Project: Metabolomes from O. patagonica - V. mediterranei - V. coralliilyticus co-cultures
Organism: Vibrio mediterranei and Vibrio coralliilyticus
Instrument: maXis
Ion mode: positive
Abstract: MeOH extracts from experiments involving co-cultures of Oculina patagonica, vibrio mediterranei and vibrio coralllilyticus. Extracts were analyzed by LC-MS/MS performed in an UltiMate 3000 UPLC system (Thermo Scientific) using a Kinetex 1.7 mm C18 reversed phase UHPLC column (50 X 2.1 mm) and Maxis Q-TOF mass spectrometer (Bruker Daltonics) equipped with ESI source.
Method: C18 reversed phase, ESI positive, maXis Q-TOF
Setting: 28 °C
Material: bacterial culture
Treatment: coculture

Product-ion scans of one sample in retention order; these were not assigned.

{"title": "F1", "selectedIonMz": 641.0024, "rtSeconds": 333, "peaks": [[142.9403, 567], [293.1291, 615], [314.0353, 635], [325.1923, 539], [338.8507, 789], [343.1408, 577], [401.2456, 567], [404.0100, 625], [429.0875, 702], [453.3067, 827], [472.9996, 635], [490.0927, 596], [520.9440, 586], [536.2203, 692], [538.0129, 1000], [597.0156, 692], [602.0198, 971], [609.5089, 539]]}

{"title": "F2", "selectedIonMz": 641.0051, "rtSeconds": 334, "peaks": [[117.9831, 286], [170.8560, 286], [231.1364, 340], [313.2741, 282], [330.9955, 353], [345.1271, 261], [416.9676, 419], [430.8767, 440], [433.2956, 245], [442.2492, 208], [455.9834, 320], [538.8310, 266], [540.0084, 245], [540.2221, 245], [562.0153, 332], [602.0283, 1000], [615.1175, 199], [641.0016, 626]]}

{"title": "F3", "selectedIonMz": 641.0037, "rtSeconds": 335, "peaks": [[193.0989, 392], [207.1029, 434], [263.1849, 650], [279.1297, 524], [335.0434, 446], [355.0131, 518], [366.2889, 398], [434.8254, 639], [435.7106, 470], [445.1939, 458], [475.3630, 560], [560.8369, 614], [566.2649, 518], [582.0445, 500], [602.0228, 1000], [603.0480, 476], [630.7642, 783], [640.9973, 705]]}

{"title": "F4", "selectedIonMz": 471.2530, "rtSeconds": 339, "peaks": [[171.0337, 107], [195.0034, 189], [219.2117, 109], [252.8974, 71], [282.9214, 101], [286.1919, 79], [311.2621, 338], [312.2643, 68], [320.1612, 130], [333.2462, 83], [369.1341, 96], [405.1611, 102], [418.0284, 76], [423.9492, 107], [431.2168, 1000], [432.2166, 82], [447.1934, 115], [469.1930, 95]]}

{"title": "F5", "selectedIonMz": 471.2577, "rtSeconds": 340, "peaks": [[120.9666, 192], [187.0378, 105], [194.0012, 99], [252.8053, 116], [255.0963, 189], [261.0071, 94], [310.7454, 99], [311.2231, 93], [311.2560, 411], [318.0355, 94], [358.1475, 102], [373.1557, 87], [387.1530, 93], [404.7434, 82], [405.1676, 119], [409.2047, 175], [431.2181, 1000], [432.2254, 145]]}

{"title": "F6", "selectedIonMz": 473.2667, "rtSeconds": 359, "peaks": [[101.0740, 29], [109.1021, 33], [120.9632, 36], [140.9286, 29], [195.0020, 71], [290.9301, 63], [308.9417, 69], [313.2721, 226], [353.2625, 48], [393.1611, 50], [415.2186, 127], [431.1773, 44], [432.1844, 32], [433.2299, 1000], [434.2360, 47], [449.1969, 82], [450.2024, 59], [467.2128, 58]]}

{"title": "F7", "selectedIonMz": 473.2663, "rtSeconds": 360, "peaks": [[120.9672, 38], [195.0033, 45], [212.9522, 39], [300.9125, 33], [308.9410, 44], [313.2740, 173], [335.2628, 30], [346.9555, 35], [353.2612, 42], [386.0408, 33], [415.2252, 146], [431.2002, 31], [433.2336, 1000], [433.3421, 44], [434.2360, 46], [434.5268, 33], [449.2063, 73], [458.2169, 37]]}

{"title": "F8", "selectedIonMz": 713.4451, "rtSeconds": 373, "peaks": [[142.0602, 53], [149.0161, 53], [155.1426, 71], [177.1108, 55], [196.1424, 68], [226.8766, 62], [278.2222, 62], [297.0822, 54], [389.0575, 52], [402.7133, 52], [416.9711, 52], [507.2004, 59], [542.9620, 55], [574.2184, 98], [589.9730, 59], [601.0549, 74], [710.5055, 55], [713.4455, 1000]]}

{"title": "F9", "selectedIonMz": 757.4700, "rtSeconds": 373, "peaks": [[228.1049, 93], [243.0394, 90], [246.0245, 93], [259.1566, 83], [261.2143, 119], [288.9102, 80], [315.1734, 86], [332.1467, 93], [371.1402, 89], [454.4837, 100], [573.1152, 75], [573.3939, 100], [579.0992, 75], [589.0463, 98], [609.9105, 81], [637.1586, 86], [710.0082, 100], [757.4730, 1000]]}

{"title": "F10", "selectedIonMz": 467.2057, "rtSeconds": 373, "peaks": [[186.8398, 231], [198.9636, 920], [198.9949, 146], [204.1041, 203], [242.9556, 346], [243.9504, 161], [244.9504, 118], [267.0549, 115], [269.0662, 148], [311.0506, 153], [311.0967, 515], [355.0803, 1000], [356.0912, 215], [364.1519, 130], [376.1218, 130], [383.0312, 162], [385.2914, 194], [467.2044, 617]]}

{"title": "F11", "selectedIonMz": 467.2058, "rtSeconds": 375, "peaks": [[123.1147, 140], [156.9621, 130], [198.9648, 919], [216.9488, 205], [225.9424, 94], [229.0491, 141], [242.9480, 138], [269.1780, 103], [306.7784, 117], [311.0892, 542], [313.0906, 200], [327.2833, 197], [328.2917, 163], [337.1209, 115], [341.8566, 120], [355.0788, 1000], [361.2387, 156], [401.1678, 192]]}

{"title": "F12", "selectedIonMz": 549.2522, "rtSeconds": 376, "peaks": [[154.9330, 88], [210.9665, 203], [228.9756, 185], [229.0143, 94], [247.1392, 92], [339.2219, 151], [341.2307, 83], [367.0857, 94], [405.1702, 94], [419.1857, 125], [457.2036, 531], [457.7006, 111], [461.6966, 108], [467.1680, 103], [475.1325, 92], [475.2164, 1000], [476.2144, 150], [531.2359, 97]]}
